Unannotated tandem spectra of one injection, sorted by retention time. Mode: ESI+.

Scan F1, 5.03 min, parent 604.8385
- [102.0669, 4511]
- [124.0800, 2856]
- [133.0860, 9999]
- [134.0898, 1139]
- [135.0942, 578]
- [146.0929, 1598]
- [155.0979, 2661]
- [168.1062, 499]
- [175.0940, 549]
- [177.1110, 5688]
- [178.1154, 687]
- [199.1231, 848]
- [221.1386, 795]
- [604.8335, 903]

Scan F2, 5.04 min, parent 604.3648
- [102.0670, 4177]
- [111.0727, 714]
- [113.0599, 389]
- [120.0809, 421]
- [124.0794, 2937]
- [131.0702, 520]
- [133.0855, 9999]
- [134.0891, 1020]
- [146.0921, 1777]
- [155.0988, 1655]
- [175.0946, 751]
- [177.1106, 5248]
- [178.1168, 402]
- [221.1347, 543]

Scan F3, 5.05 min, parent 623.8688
- [477.9876, 354]
- [540.0046, 1135]
- [558.0144, 306]
- [622.0290, 9999]

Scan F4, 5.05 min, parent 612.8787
- [102.0671, 2590]
- [124.0788, 1385]
- [133.0852, 9999]
- [134.0882, 908]
- [144.0763, 2514]
- [146.0936, 1059]
- [155.0983, 1527]
- [166.0891, 1489]
- [175.0949, 852]
- [177.1101, 7719]
- [178.1155, 845]
- [221.1358, 2929]
- [243.1518, 693]
- [265.1622, 715]

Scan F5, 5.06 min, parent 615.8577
- [102.0673, 1798]
- [124.0803, 1099]
- [133.0851, 9999]
- [134.0895, 980]
- [144.0758, 4282]
- [146.0942, 866]
- [155.0952, 1883]
- [166.0895, 3027]
- [177.1114, 8193]
- [188.0998, 1434]
- [221.1366, 2778]
- [243.1163, 893]
- [283.1716, 877]
- [331.1732, 877]

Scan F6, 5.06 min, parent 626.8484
- [133.0862, 1644]
- [144.0758, 781]
- [146.0932, 366]
- [166.0893, 743]
- [177.1092, 1032]
- [188.0999, 631]
- [221.1365, 444]
- [478.9854, 369]
- [494.2928, 374]
- [542.0062, 562]
- [623.0311, 1818]
- [624.0309, 3862]
- [625.0380, 548]
- [626.8479, 9999]

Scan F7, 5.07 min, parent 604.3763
- [102.0686, 7060]
- [110.0731, 1706]
- [111.0708, 1993]
- [120.0831, 1672]
- [124.0814, 4848]
- [129.1035, 2788]
- [133.0891, 9999]
- [136.0654, 1487]
- [146.0959, 2010]
- [155.1007, 2888]
- [177.1157, 5488]
- [178.1185, 1689]
- [195.1303, 1756]
- [241.1366, 2145]

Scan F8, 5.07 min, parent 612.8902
- [102.0691, 1737]
- [124.0829, 1965]
- [129.1036, 2158]
- [133.0881, 9999]
- [144.0820, 2614]
- [155.0993, 2315]
- [166.0927, 2439]
- [175.0962, 1913]
- [177.1145, 4753]
- [190.1313, 1544]
- [199.1100, 1666]
- [209.1493, 1561]
- [353.1905, 1492]
- [525.3069, 1578]

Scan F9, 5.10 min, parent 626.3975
- [102.0700, 2766]
- [117.0936, 570]
- [124.0839, 1841]
- [133.0893, 8476]
- [134.0931, 558]
- [146.0972, 1203]
- [155.1037, 1233]
- [177.1162, 3227]
- [540.0199, 648]
- [541.0256, 748]
- [559.0410, 495]
- [622.0439, 758]
- [623.0489, 9999]
- [624.0511, 2693]

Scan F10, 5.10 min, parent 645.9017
- [102.0694, 973]
- [124.0833, 1044]
- [133.0897, 9999]
- [144.0802, 6616]
- [155.1027, 1489]
- [166.0942, 4558]
- [175.1023, 1027]
- [177.1168, 8749]
- [188.1086, 3278]
- [199.1282, 1076]
- [210.1224, 1233]
- [221.1430, 2541]
- [265.1746, 955]
- [479.2610, 1183]

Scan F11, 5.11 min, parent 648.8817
- [102.0683, 474]
- [120.0850, 525]
- [124.0844, 625]
- [129.1049, 424]
- [133.0892, 2759]
- [144.0809, 1490]
- [166.0935, 1317]
- [173.1335, 461]
- [177.1166, 2134]
- [188.1075, 1012]
- [419.2421, 434]
- [479.2650, 421]
- [645.8599, 956]
- [648.8816, 9999]

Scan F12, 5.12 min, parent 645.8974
- [102.0694, 2315]
- [120.0850, 1241]
- [124.0833, 2942]
- [129.1065, 995]
- [131.0722, 1087]
- [133.0888, 9999]
- [144.0790, 2433]
- [146.0970, 2315]
- [155.1036, 2776]
- [166.0933, 1898]
- [177.1156, 8222]
- [178.1209, 1560]
- [221.1435, 2697]
- [644.0245, 1308]

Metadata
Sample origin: Homo sapiens
Mass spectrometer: maXis
Method: aqueous extract, maXis
Material: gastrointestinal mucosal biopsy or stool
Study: Human dataset
